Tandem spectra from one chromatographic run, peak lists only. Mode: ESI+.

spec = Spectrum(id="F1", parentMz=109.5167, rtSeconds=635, x=np.array([78.000, 82.998, 86.007, 87.005, 95.012, 96.010, 97.010, 98.012, 99.014, 99.948, 105.017]), abundance=np.array([237, 42, 91, 999, 23, 520, 51, 23, 59, 25, 44]))

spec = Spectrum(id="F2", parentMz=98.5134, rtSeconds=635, x=np.array([77.999, 79.001, 82.998, 86.007, 87.006, 88.005, 95.030, 96.011, 96.035, 97.009]), abundance=np.array([234, 57, 57, 115, 999, 269, 37, 726, 56, 376]))

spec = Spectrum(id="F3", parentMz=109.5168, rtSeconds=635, x=np.array([77.002, 78.000, 82.998, 86.008, 87.005, 88.006, 95.010, 96.011, 97.011, 98.014, 99.014, 105.014]), abundance=np.array([52, 261, 83, 69, 999, 48, 24, 460, 64, 42, 136, 72]))

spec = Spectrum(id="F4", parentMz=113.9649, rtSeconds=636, x=np.array([80.997, 81.997, 86.994, 90.950, 91.003, 92.002, 99.008, 99.964, 100.006, 101.005, 102.011, 104.945, 108.960, 113.964]), abundance=np.array([54, 32, 42, 218, 215, 146, 106, 48, 48, 86, 85, 34, 121, 999]))

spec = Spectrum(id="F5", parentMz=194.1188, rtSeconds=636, x=np.array([90.904, 107.964, 110.057, 113.965, 128.963, 135.044, 142.969, 148.990, 154.969, 169.959, 170.943, 172.977, 192.114, 194.119]), abundance=np.array([94, 293, 160, 117, 140, 207, 113, 86, 113, 386, 347, 219, 152, 999]))

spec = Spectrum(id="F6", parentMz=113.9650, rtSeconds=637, x=np.array([76.935, 81.995, 90.000, 90.948, 91.002, 92.000, 99.006, 100.010, 100.944, 101.006, 103.011, 108.959, 113.966]), abundance=np.array([35, 29, 58, 145, 226, 53, 12, 95, 86, 85, 34, 44, 999]))

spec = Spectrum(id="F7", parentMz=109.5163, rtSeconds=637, x=np.array([78.000, 82.999, 86.007, 87.006, 88.006, 90.949, 91.949, 95.013, 96.010, 97.012, 98.017, 99.015, 99.948, 105.016]), abundance=np.array([322, 73, 82, 999, 43, 28, 23, 37, 741, 21, 61, 51, 37, 113]))

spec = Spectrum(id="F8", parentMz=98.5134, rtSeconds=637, x=np.array([78.001, 79.001, 79.018, 82.996, 86.008, 87.006, 87.945, 88.005, 88.021, 96.011, 96.120, 97.011]), abundance=np.array([149, 66, 81, 47, 39, 726, 35, 139, 56, 999, 47, 355]))

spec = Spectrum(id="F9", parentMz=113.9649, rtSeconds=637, x=np.array([83.059, 85.993, 90.002, 90.950, 91.002, 91.999, 95.015, 99.010, 100.012, 100.945, 102.008, 107.060, 108.014, 113.965]), abundance=np.array([110, 70, 46, 122, 222, 48, 51, 105, 194, 81, 50, 51, 51, 999]))

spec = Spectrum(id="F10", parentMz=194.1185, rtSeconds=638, x=np.array([110.068, 112.994, 122.070, 132.976, 135.044, 151.948, 152.948, 153.952, 167.023, 169.957, 170.935, 173.986, 187.967, 194.122]), abundance=np.array([148, 144, 140, 156, 196, 164, 312, 216, 156, 208, 140, 140, 224, 999]))

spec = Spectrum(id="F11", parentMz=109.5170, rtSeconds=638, x=np.array([78.000, 82.998, 86.008, 87.005, 88.006, 95.013, 96.011, 97.010, 98.014, 99.014, 105.015, 106.015]), abundance=np.array([188, 26, 79, 999, 83, 53, 764, 87, 33, 72, 123, 37]))

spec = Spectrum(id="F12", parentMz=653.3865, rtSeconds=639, x=np.array([117.055, 151.111, 189.887, 235.135, 263.168, 283.163, 292.965, 431.270, 432.971, 523.903, 568.849, 581.294, 589.439, 653.378]), abundance=np.array([173, 229, 164, 177, 212, 212, 234, 169, 186, 212, 186, 216, 190, 999]))

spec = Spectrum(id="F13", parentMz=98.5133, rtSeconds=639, x=np.array([77.999, 78.998, 80.936, 83.935, 87.006, 88.006, 90.948, 96.010, 97.009]), abundance=np.array([280, 111, 39, 75, 905, 169, 94, 999, 317]))

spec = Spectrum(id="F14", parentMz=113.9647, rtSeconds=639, x=np.array([83.067, 85.065, 88.954, 89.968, 90.002, 90.949, 91.003, 91.080, 92.000, 100.006, 102.011, 103.942, 108.958, 113.964]), abundance=np.array([153, 143, 116, 183, 129, 654, 624, 70, 133, 325, 398, 83, 242, 999]))

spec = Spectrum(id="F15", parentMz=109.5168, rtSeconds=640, x=np.array([77.004, 78.000, 79.000, 82.998, 86.008, 87.005, 88.005, 95.013, 96.010, 97.011, 98.016, 99.014, 105.017, 106.017]), abundance=np.array([39, 233, 37, 43, 104, 999, 55, 59, 609, 68, 62, 72, 78, 42]))

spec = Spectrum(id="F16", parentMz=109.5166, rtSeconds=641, x=np.array([77.002, 78.000, 81.939, 83.000, 86.008, 87.005, 88.006, 95.013, 96.010, 97.010, 98.015, 99.014, 105.016, 106.016]), abundance=np.array([33, 314, 32, 41, 45, 999, 51, 65, 647, 106, 37, 70, 71, 26]))

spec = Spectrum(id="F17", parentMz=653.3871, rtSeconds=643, x=np.array([89.060, 140.897, 188.106, 221.236, 303.105, 311.147, 345.188, 356.003, 432.252, 446.112, 497.881, 559.499, 650.407, 653.388]), abundance=np.array([205, 116, 140, 145, 124, 213, 124, 145, 132, 118, 129, 118, 132, 999]))

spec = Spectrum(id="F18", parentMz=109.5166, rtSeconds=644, x=np.array([78.000, 80.941, 82.997, 86.007, 87.005, 88.006, 90.949, 95.015, 96.011, 97.011, 98.016, 99.013, 99.951, 105.015]), abundance=np.array([259, 26, 67, 110, 999, 63, 33, 53, 577, 99, 93, 35, 21, 76]))

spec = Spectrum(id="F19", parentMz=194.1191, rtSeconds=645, x=np.array([75.010, 81.073, 107.965, 109.066, 113.942, 135.044, 151.940, 154.933, 163.984, 169.002, 169.960, 170.923, 170.990, 194.119]), abundance=np.array([64, 73, 153, 64, 128, 232, 71, 77, 80, 99, 153, 73, 84, 999]))

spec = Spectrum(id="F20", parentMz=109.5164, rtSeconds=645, x=np.array([78.000, 82.996, 86.008, 87.006, 88.006, 95.014, 96.010, 97.012, 98.014, 99.014, 104.019, 105.016, 106.016, 107.020]), abundance=np.array([248, 66, 62, 999, 64, 75, 714, 75, 41, 98, 24, 58, 39, 23]))

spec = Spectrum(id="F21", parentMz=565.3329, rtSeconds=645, x=np.array([85.103, 107.085, 181.078, 237.135, 317.902, 383.167, 383.416, 435.149, 453.054, 477.729, 513.228, 525.400, 563.555, 565.333]), abundance=np.array([124, 130, 190, 160, 124, 136, 127, 139, 148, 175, 130, 250, 130, 999]))

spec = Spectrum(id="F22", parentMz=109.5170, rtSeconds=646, x=np.array([78.000, 79.002, 82.998, 86.008, 87.005, 88.005, 95.011, 96.011, 97.011, 98.015, 99.015, 106.016]), abundance=np.array([226, 23, 39, 53, 999, 58, 28, 506, 81, 76, 47, 53]))

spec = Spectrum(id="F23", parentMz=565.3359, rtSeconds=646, x=np.array([149.133, 183.031, 221.113, 275.138, 281.184, 353.102, 393.297, 409.201, 435.906, 483.358, 509.895, 551.379, 561.872, 565.333]), abundance=np.array([141, 185, 151, 144, 182, 182, 189, 148, 148, 223, 175, 158, 155, 999]))

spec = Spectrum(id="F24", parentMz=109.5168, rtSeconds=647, x=np.array([78.000, 79.001, 81.938, 82.997, 86.009, 87.005, 88.005, 95.012, 96.011, 97.011, 98.016, 99.016, 105.016, 106.016]), abundance=np.array([225, 77, 35, 100, 86, 999, 93, 49, 779, 128, 61, 84, 71, 40]))

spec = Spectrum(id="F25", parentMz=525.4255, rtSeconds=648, x=np.array([212.075, 255.137, 271.131, 296.164, 303.046, 439.320, 507.416, 508.418, 509.422, 510.413, 511.393, 522.586, 523.596, 525.425]), abundance=np.array([28, 36, 110, 32, 28, 83, 535, 223, 175, 44, 98, 45, 88, 999]))

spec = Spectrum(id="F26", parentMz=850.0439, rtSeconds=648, x=np.array([89.058, 221.140, 228.912, 238.021, 246.917, 247.931, 543.969, 549.737, 633.901, 655.967, 675.976, 731.118, 808.004, 809.010]), abundance=np.array([87, 83, 119, 90, 158, 146, 102, 87, 104, 85, 92, 104, 999, 254]))

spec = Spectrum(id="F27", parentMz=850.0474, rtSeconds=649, x=np.array([176.159, 195.138, 209.088, 227.926, 245.932, 299.936, 355.063, 453.966, 635.549, 675.973, 694.003, 807.912, 807.997, 809.003]), abundance=np.array([94, 94, 88, 114, 84, 104, 102, 108, 86, 106, 106, 100, 999, 388]))

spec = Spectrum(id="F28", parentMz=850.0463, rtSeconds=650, x=np.array([85.031, 118.096, 195.101, 227.926, 235.980, 245.942, 298.935, 573.993, 675.988, 808.000, 809.003, 847.201, 847.445, 850.037]), abundance=np.array([69, 82, 74, 116, 105, 121, 77, 74, 85, 999, 174, 77, 72, 282]))

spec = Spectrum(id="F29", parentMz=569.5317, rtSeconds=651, x=np.array([109.065, 121.105, 290.093, 291.156, 296.288, 303.174, 317.252, 395.272, 512.302, 559.964, 566.622, 567.323, 567.801, 569.533]), abundance=np.array([54, 57, 51, 56, 51, 57, 57, 60, 54, 58, 110, 91, 57, 999]))

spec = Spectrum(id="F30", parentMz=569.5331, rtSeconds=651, x=np.array([83.084, 215.064, 317.263, 331.112, 349.200, 354.973, 405.267, 456.762, 493.731, 565.292, 566.337, 566.406, 566.602, 569.535]), abundance=np.array([140, 146, 131, 131, 137, 131, 134, 134, 152, 173, 331, 221, 131, 999]))

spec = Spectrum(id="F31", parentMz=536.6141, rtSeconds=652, x=np.array([139.980, 175.126, 176.028, 221.120, 229.012, 263.036, 282.280, 319.305, 338.958, 371.109, 427.218, 497.276, 533.413, 536.609]), abundance=np.array([118, 121, 127, 118, 229, 113, 127, 121, 124, 154, 110, 121, 135, 999]))

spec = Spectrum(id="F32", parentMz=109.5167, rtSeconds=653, x=np.array([77.003, 78.001, 79.000, 80.941, 82.997, 87.005, 88.006, 95.014, 96.010, 97.011, 98.016, 99.013, 105.017, 106.016]), abundance=np.array([38, 176, 37, 36, 117, 999, 81, 110, 467, 165, 92, 92, 78, 137]))

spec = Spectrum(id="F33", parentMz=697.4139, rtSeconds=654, x=np.array([81.070, 149.136, 155.107, 183.063, 210.116, 237.038, 330.159, 332.133, 357.100, 375.193, 554.080, 693.882, 694.449, 697.417]), abundance=np.array([107, 102, 137, 102, 137, 99, 137, 107, 121, 123, 111, 125, 144, 999]))

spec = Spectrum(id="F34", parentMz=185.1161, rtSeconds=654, x=np.array([75.028, 114.954, 126.966, 128.967, 132.965, 139.991, 145.956, 156.973, 161.975, 162.966, 179.978, 180.010, 181.953, 185.117]), abundance=np.array([89, 179, 162, 117, 89, 114, 179, 117, 320, 109, 152, 109, 201, 999]))

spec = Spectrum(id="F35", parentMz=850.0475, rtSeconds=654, x=np.array([125.096, 194.975, 199.153, 245.939, 337.967, 401.246, 451.951, 515.429, 543.806, 655.979, 675.974, 807.991, 809.004, 850.051]), abundance=np.array([100, 105, 105, 162, 122, 105, 110, 132, 105, 102, 112, 999, 579, 257]))

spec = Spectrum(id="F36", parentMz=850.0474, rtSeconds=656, x=np.array([146.970, 154.048, 176.008, 224.033, 323.943, 431.949, 512.991, 551.404, 589.213, 675.974, 788.373, 808.001, 809.027, 850.056]), abundance=np.array([68, 83, 79, 68, 92, 78, 68, 87, 76, 257, 74, 999, 155, 368]))

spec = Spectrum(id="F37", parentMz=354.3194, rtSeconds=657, x=np.array([77.006, 89.039, 95.020, 99.063, 113.080, 117.075, 121.070, 131.090, 149.097, 313.296, 331.303, 332.307, 349.313, 354.318]), abundance=np.array([119, 60, 91, 72, 98, 101, 70, 80, 70, 415, 999, 194, 185, 393]))

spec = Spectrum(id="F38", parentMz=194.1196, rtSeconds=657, x=np.array([84.937, 95.085, 106.067, 131.949, 135.046, 138.062, 138.985, 152.936, 153.949, 168.946, 170.941, 171.959, 180.064, 194.121]), abundance=np.array([129, 105, 147, 224, 265, 126, 98, 199, 115, 98, 112, 94, 136, 999]))

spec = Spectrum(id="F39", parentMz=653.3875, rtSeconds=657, x=np.array([95.083, 133.062, 144.078, 175.088, 178.122, 239.139, 251.140, 257.067, 295.157, 431.014, 478.855, 519.376, 633.537, 653.385]), abundance=np.array([157, 137, 119, 143, 151, 137, 137, 128, 149, 114, 131, 131, 119, 999]))

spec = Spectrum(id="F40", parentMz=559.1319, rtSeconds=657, x=np.array([91.056, 175.114, 276.230, 296.192, 346.053, 357.079, 372.217, 373.102, 386.113, 421.352, 436.084, 556.314, 557.285, 559.134]), abundance=np.array([105, 108, 110, 108, 110, 194, 105, 124, 103, 110, 110, 115, 172, 999]))

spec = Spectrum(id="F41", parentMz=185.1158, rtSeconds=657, x=np.array([98.970, 113.966, 114.958, 115.968, 116.974, 117.977, 142.934, 143.959, 148.091, 161.986, 162.969, 166.987, 179.982, 185.115]), abundance=np.array([138, 151, 181, 421, 114, 237, 141, 188, 123, 114, 123, 237, 148, 999]))

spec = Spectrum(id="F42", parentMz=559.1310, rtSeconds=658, x=np.array([189.994, 209.028, 219.108, 223.064, 224.063, 227.041, 301.063, 371.102, 373.107, 374.108, 389.259, 495.663, 521.208, 559.135]), abundance=np.array([35, 37, 36, 34, 48, 37, 66, 52, 101, 65, 33, 34, 35, 999]))

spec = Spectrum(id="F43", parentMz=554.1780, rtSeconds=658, x=np.array([207.031, 223.064, 224.065, 225.045, 285.012, 286.010, 299.062, 300.068, 355.070, 356.071, 371.102, 372.106, 373.098, 551.629]), abundance=np.array([173, 702, 176, 492, 233, 189, 337, 173, 354, 172, 999, 257, 270, 260]))

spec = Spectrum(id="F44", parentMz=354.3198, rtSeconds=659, x=np.array([75.027, 77.007, 95.017, 99.062, 101.044, 113.080, 117.073, 131.092, 147.084, 313.293, 331.303, 332.308, 349.313, 354.320]), abundance=np.array([281, 248, 150, 104, 92, 88, 133, 88, 101, 375, 999, 129, 201, 557]))

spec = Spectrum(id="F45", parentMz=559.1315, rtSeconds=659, x=np.array([223.061, 224.068, 275.132, 299.058, 301.064, 357.061, 371.108, 373.101, 462.971, 556.278, 556.519, 557.285, 557.403, 559.131]), abundance=np.array([67, 63, 42, 80, 70, 53, 47, 143, 40, 39, 40, 63, 40, 999]))

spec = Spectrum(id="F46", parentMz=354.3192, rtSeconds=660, x=np.array([75.028, 77.007, 85.103, 99.063, 101.043, 117.073, 131.090, 313.293, 314.296, 331.304, 332.311, 333.303, 349.315, 354.320]), abundance=np.array([218, 98, 75, 71, 54, 70, 90, 298, 151, 999, 125, 62, 83, 541]))

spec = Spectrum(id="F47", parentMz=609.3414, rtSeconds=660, x=np.array([82.072, 164.087, 188.105, 209.058, 243.139, 253.121, 273.950, 275.165, 337.097, 339.894, 605.844, 607.337, 607.549, 609.338]), abundance=np.array([32, 32, 44, 43, 35, 47, 34, 35, 38, 37, 64, 128, 52, 999]))

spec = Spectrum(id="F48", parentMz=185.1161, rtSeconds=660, x=np.array([92.952, 114.959, 115.968, 116.976, 129.975, 143.963, 145.109, 156.980, 160.975, 161.968, 163.946, 163.965, 166.982, 185.116]), abundance=np.array([170, 428, 242, 185, 185, 428, 201, 272, 178, 250, 170, 174, 204, 999]))

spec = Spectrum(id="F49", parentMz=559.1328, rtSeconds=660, x=np.array([83.049, 89.060, 98.069, 101.061, 123.083, 183.129, 225.041, 253.142, 285.008, 315.112, 371.659, 479.820, 557.289, 559.127]), abundance=np.array([70, 143, 64, 68, 130, 97, 72, 70, 72, 66, 99, 66, 85, 999]))

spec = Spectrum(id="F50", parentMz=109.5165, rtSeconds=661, x=np.array([77.005, 77.999, 82.998, 86.009, 87.006, 88.006, 90.949, 95.013, 96.011, 97.011, 98.016, 98.949, 105.016, 106.017]), abundance=np.array([47, 266, 170, 119, 999, 218, 58, 81, 448, 296, 149, 46, 134, 171]))

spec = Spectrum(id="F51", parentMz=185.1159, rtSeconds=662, x=np.array([84.995, 114.958, 116.928, 116.968, 142.920, 143.960, 157.982, 161.970, 163.964, 163.988, 167.100, 170.958, 177.959, 185.117]), abundance=np.array([87, 251, 76, 114, 82, 249, 76, 220, 91, 87, 91, 144, 91, 999]))

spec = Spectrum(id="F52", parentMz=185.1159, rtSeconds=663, x=np.array([107.087, 116.946, 116.973, 117.983, 118.968, 123.939, 133.972, 134.964, 143.957, 153.953, 155.088, 161.970, 163.939, 185.117]), abundance=np.array([183, 164, 233, 138, 128, 128, 144, 131, 206, 157, 128, 259, 197, 999]))

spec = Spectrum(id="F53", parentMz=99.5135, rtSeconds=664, x=np.array([78.002, 79.000, 79.997, 84.995, 87.006, 87.072, 88.009, 89.003, 89.067, 92.948, 96.011, 97.011]), abundance=np.array([79, 182, 93, 98, 395, 106, 243, 692, 59, 66, 699, 999]))

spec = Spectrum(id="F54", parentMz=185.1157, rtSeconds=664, x=np.array([103.006, 117.960, 117.979, 126.967, 132.968, 142.986, 160.947, 161.967, 162.977, 163.121, 168.939, 169.868, 179.980, 185.116]), abundance=np.array([51, 81, 138, 83, 94, 72, 46, 161, 87, 56, 49, 55, 87, 999]))

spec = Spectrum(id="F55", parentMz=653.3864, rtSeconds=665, x=np.array([141.086, 155.100, 189.125, 215.091, 223.095, 244.143, 265.107, 284.926, 312.276, 463.319, 507.078, 610.756, 641.152, 653.386]), abundance=np.array([105, 119, 105, 119, 109, 112, 131, 119, 102, 109, 112, 119, 119, 999]))

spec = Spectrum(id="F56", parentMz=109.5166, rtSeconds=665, x=np.array([78.001, 82.999, 86.007, 87.005, 88.005, 89.006, 95.013, 96.011, 97.012, 98.015, 98.948, 99.014, 105.017, 106.016]), abundance=np.array([81, 70, 66, 999, 171, 26, 49, 366, 275, 177, 37, 77, 100, 115]))

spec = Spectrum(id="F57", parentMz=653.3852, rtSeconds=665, x=np.array([125.135, 126.134, 139.008, 181.079, 193.080, 292.160, 359.078, 425.232, 464.669, 485.109, 593.139, 634.541, 646.351, 653.384]), abundance=np.array([87, 96, 96, 146, 90, 138, 90, 90, 87, 90, 149, 116, 111, 999]))

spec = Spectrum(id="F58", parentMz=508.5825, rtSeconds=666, x=np.array([89.062, 95.018, 99.081, 123.122, 135.119, 150.956, 188.931, 279.163, 306.037, 311.291, 337.163, 480.211, 505.410, 508.582]), abundance=np.array([111, 119, 101, 124, 104, 98, 153, 119, 142, 111, 104, 111, 137, 999]))

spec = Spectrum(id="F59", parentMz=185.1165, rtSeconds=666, x=np.array([100.974, 101.962, 116.953, 117.979, 120.045, 126.965, 128.962, 142.001, 143.962, 153.032, 161.971, 163.004, 181.976, 185.117]), abundance=np.array([87, 115, 87, 174, 80, 78, 90, 94, 90, 118, 172, 115, 85, 999]))

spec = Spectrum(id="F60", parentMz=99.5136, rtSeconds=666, x=np.array([77.999, 79.000, 82.998, 87.006, 88.004, 89.005, 91.004, 97.010, 98.008]), abundance=np.array([288, 489, 232, 773, 752, 247, 165, 999, 211]))

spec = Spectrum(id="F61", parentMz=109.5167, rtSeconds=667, x=np.array([78.000, 80.940, 82.939, 82.997, 87.005, 88.005, 95.013, 96.011, 97.010, 97.070, 98.014, 99.952, 105.017, 106.015]), abundance=np.array([138, 56, 33, 107, 999, 295, 80, 711, 266, 38, 184, 33, 69, 71]))

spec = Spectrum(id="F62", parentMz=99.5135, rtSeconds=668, x=np.array([80.941, 84.995, 87.005, 89.006, 96.008, 97.010, 98.006]), abundance=np.array([110, 166, 291, 93, 164, 999, 248]))

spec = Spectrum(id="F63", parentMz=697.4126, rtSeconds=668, x=np.array([133.088, 177.115, 179.080, 249.118, 259.798, 355.421, 385.360, 393.288, 395.952, 609.284, 640.880, 643.632, 684.091, 697.410]), abundance=np.array([278, 300, 195, 176, 176, 169, 180, 176, 192, 195, 207, 199, 192, 999]))

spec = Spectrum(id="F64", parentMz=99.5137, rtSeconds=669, x=np.array([79.002, 83.997, 87.005, 88.005, 89.005, 96.010, 96.089, 97.011, 98.010]), abundance=np.array([508, 214, 849, 421, 999, 745, 237, 936, 237]))

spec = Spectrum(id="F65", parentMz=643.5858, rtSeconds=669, x=np.array([121.016, 137.009, 145.101, 155.021, 171.012, 200.862, 271.110, 339.228, 339.897, 391.310, 392.302, 545.615, 583.879, 643.588]), abundance=np.array([376, 423, 196, 320, 230, 222, 243, 312, 226, 260, 226, 184, 213, 999]))

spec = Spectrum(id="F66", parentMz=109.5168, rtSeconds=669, x=np.array([77.002, 78.000, 79.000, 80.939, 86.006, 87.005, 88.005, 96.010, 97.011, 98.015, 98.956, 99.950, 100.013, 106.017]), abundance=np.array([44, 143, 262, 80, 55, 999, 268, 856, 629, 281, 78, 48, 44, 254]))

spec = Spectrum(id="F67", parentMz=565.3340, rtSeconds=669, x=np.array([113.063, 170.098, 193.047, 319.113, 341.152, 357.149, 375.211, 390.058, 391.206, 393.309, 438.717, 523.051, 563.291, 565.336]), abundance=np.array([121, 131, 101, 101, 118, 103, 103, 106, 96, 96, 103, 101, 101, 999]))

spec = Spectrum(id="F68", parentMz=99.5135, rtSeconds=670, x=np.array([79.997, 83.999, 84.997, 88.007, 93.059, 95.960, 97.011, 98.007]), abundance=np.array([179, 175, 161, 439, 179, 237, 999, 300]))

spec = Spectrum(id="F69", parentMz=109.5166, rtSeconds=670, x=np.array([78.000, 78.999, 86.009, 87.006, 88.004, 95.013, 96.011, 97.010, 98.015, 98.954, 99.015, 105.015, 106.016, 107.019]), abundance=np.array([208, 156, 43, 999, 283, 77, 516, 292, 102, 49, 107, 115, 258, 39]))

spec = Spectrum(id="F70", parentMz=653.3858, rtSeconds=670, x=np.array([102.069, 123.080, 175.095, 206.892, 226.031, 279.119, 294.179, 327.093, 337.165, 357.150, 383.182, 394.302, 637.137, 653.386]), abundance=np.array([110, 113, 145, 151, 116, 110, 127, 116, 157, 166, 175, 119, 116, 999]))

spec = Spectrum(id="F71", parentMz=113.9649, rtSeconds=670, x=np.array([82.994, 83.061, 86.996, 90.948, 91.001, 92.001, 92.948, 99.007, 100.009, 103.009, 108.012, 110.142, 110.937, 113.965]), abundance=np.array([458, 177, 416, 447, 416, 250, 344, 406, 447, 853, 458, 406, 312, 999]))

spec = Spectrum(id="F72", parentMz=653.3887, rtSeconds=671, x=np.array([85.069, 117.089, 155.106, 185.784, 236.136, 269.131, 312.161, 318.130, 389.214, 461.198, 468.294, 643.214, 651.356, 653.391]), abundance=np.array([113, 155, 102, 157, 157, 111, 104, 136, 130, 130, 143, 102, 164, 999]))

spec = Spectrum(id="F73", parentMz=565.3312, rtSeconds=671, x=np.array([157.091, 207.081, 210.118, 233.033, 249.142, 254.953, 272.974, 277.155, 350.078, 427.966, 461.981, 493.247, 563.260, 565.331]), abundance=np.array([137, 125, 112, 125, 109, 146, 115, 143, 131, 112, 125, 112, 164, 999]))

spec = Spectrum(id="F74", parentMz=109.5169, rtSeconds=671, x=np.array([78.000, 79.001, 80.003, 80.941, 83.998, 87.005, 88.007, 90.948, 96.010, 97.011, 98.014, 105.014, 106.018, 107.016]), abundance=np.array([255, 173, 56, 104, 52, 999, 224, 56, 592, 649, 144, 61, 262, 52]))

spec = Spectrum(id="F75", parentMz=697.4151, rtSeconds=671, x=np.array([89.060, 99.044, 129.052, 163.077, 179.004, 208.113, 277.008, 289.107, 301.152, 309.118, 336.229, 337.188, 399.922, 697.417]), abundance=np.array([152, 245, 117, 126, 131, 120, 134, 140, 120, 131, 164, 155, 120, 999]))

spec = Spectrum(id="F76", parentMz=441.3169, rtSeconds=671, x=np.array([81.033, 83.085, 123.039, 138.025, 143.083, 179.103, 191.115, 192.974, 267.123, 270.052, 306.769, 344.220, 439.234, 441.318]), abundance=np.array([77, 77, 101, 78, 69, 100, 71, 132, 77, 78, 92, 71, 256, 999]))

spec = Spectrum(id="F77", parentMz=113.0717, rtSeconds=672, x=np.array([79.998, 80.013, 81.966, 89.005, 89.951, 90.950, 97.009, 98.007, 100.008, 101.012, 107.013, 108.010, 111.040, 113.074]), abundance=np.array([169, 223, 156, 873, 194, 139, 173, 822, 185, 185, 999, 135, 173, 578]))

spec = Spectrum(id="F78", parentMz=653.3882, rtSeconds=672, x=np.array([80.951, 132.989, 140.050, 143.014, 223.097, 235.794, 265.146, 295.144, 303.668, 388.047, 403.190, 403.914, 651.363, 653.389]), abundance=np.array([107, 122, 97, 105, 95, 112, 110, 99, 95, 90, 92, 97, 112, 999]))

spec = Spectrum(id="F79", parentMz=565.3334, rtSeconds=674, x=np.array([89.061, 101.063, 139.033, 163.071, 195.141, 337.110, 353.282, 369.961, 379.769, 393.164, 393.294, 453.207, 563.356, 565.335]), abundance=np.array([86, 86, 101, 129, 94, 92, 90, 103, 99, 88, 94, 161, 131, 999]))

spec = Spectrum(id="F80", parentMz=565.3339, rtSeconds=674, x=np.array([115.043, 115.962, 137.095, 175.141, 179.112, 232.013, 251.868, 328.344, 331.173, 394.305, 399.820, 563.338, 563.418, 565.332]), abundance=np.array([178, 110, 131, 113, 131, 116, 226, 149, 137, 181, 149, 184, 113, 999]))

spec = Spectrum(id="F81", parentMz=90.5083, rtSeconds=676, x=np.array([79.000, 79.997, 84.993, 87.005, 88.004, 89.003]), abundance=np.array([627, 205, 233, 549, 999, 228]))

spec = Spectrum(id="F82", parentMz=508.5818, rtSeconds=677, x=np.array([95.086, 123.043, 137.094, 166.943, 179.066, 181.087, 195.942, 256.265, 280.058, 283.260, 321.129, 481.809, 485.263, 508.585]), abundance=np.array([89, 105, 97, 93, 91, 99, 95, 150, 93, 103, 84, 134, 87, 999]))

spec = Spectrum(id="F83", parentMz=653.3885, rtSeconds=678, x=np.array([97.068, 117.091, 135.041, 248.107, 254.150, 294.830, 311.152, 321.097, 351.324, 447.052, 463.220, 543.999, 650.352, 653.394]), abundance=np.array([119, 119, 93, 102, 112, 102, 93, 97, 105, 139, 102, 93, 132, 999]))

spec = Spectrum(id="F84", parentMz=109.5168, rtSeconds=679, x=np.array([79.997, 80.940, 82.938, 84.947, 86.963, 87.005, 88.006, 96.009, 97.011, 98.000, 98.015, 105.017, 106.017, 107.024]), abundance=np.array([80, 278, 144, 71, 66, 999, 792, 269, 533, 106, 261, 181, 469, 75]))

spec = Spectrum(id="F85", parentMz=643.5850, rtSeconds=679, x=np.array([109.106, 121.015, 137.009, 153.006, 155.023, 171.017, 277.149, 291.204, 339.233, 340.233, 391.304, 488.328, 641.321, 643.590]), abundance=np.array([175, 999, 288, 607, 153, 210, 166, 179, 554, 222, 163, 185, 244, 470]))

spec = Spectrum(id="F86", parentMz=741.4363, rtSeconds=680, x=np.array([124.083, 133.084, 155.101, 188.102, 221.114, 251.990, 328.275, 329.158, 372.157, 443.800, 455.090, 651.298, 739.385, 741.443]), abundance=np.array([82, 86, 82, 103, 195, 84, 82, 84, 84, 92, 111, 113, 88, 999]))

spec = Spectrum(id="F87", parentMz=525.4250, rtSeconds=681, x=np.array([255.139, 271.131, 279.142, 327.145, 379.257, 439.315, 507.417, 508.422, 509.407, 510.417, 511.395, 522.606, 523.290, 525.425]), abundance=np.array([45, 70, 43, 58, 57, 53, 384, 159, 170, 58, 41, 138, 46, 999]))

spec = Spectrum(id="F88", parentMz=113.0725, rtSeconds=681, x=np.array([79.998, 83.930, 89.003, 90.000, 91.002, 92.010, 98.009, 99.008, 100.006, 104.077, 107.013, 108.013, 110.015, 113.073]), abundance=np.array([86, 106, 689, 97, 349, 102, 999, 383, 197, 104, 514, 238, 279, 544]))

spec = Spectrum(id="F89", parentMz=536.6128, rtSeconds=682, x=np.array([77.003, 91.054, 122.064, 201.061, 252.147, 271.135, 284.332, 359.285, 371.104, 372.100, 393.307, 463.137, 534.418, 536.608]), abundance=np.array([83, 81, 103, 87, 93, 83, 129, 103, 109, 97, 111, 83, 89, 999]))

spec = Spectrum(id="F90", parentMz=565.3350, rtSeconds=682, x=np.array([133.091, 188.109, 224.924, 227.095, 267.130, 356.208, 363.308, 390.285, 394.270, 400.772, 491.240, 563.369, 563.441, 565.333]), abundance=np.array([82, 74, 76, 102, 89, 78, 78, 82, 76, 87, 104, 94, 136, 999]))

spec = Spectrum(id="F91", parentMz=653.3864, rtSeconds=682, x=np.array([89.060, 143.108, 157.061, 175.135, 209.077, 212.214, 212.998, 214.984, 233.011, 253.996, 343.175, 391.319, 485.175, 653.387]), abundance=np.array([83, 130, 87, 75, 77, 89, 77, 91, 83, 101, 79, 83, 77, 999]))

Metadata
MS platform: maXis 4G
Study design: Plasma from portal vein and peripheral blood of germ-free and specific-pathogen-free mice was profiled to see how the gut microbiota shapes circulating metabolites such as bile acids. Each sample was run undiluted and at 10x dilution.
Run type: blank
Project: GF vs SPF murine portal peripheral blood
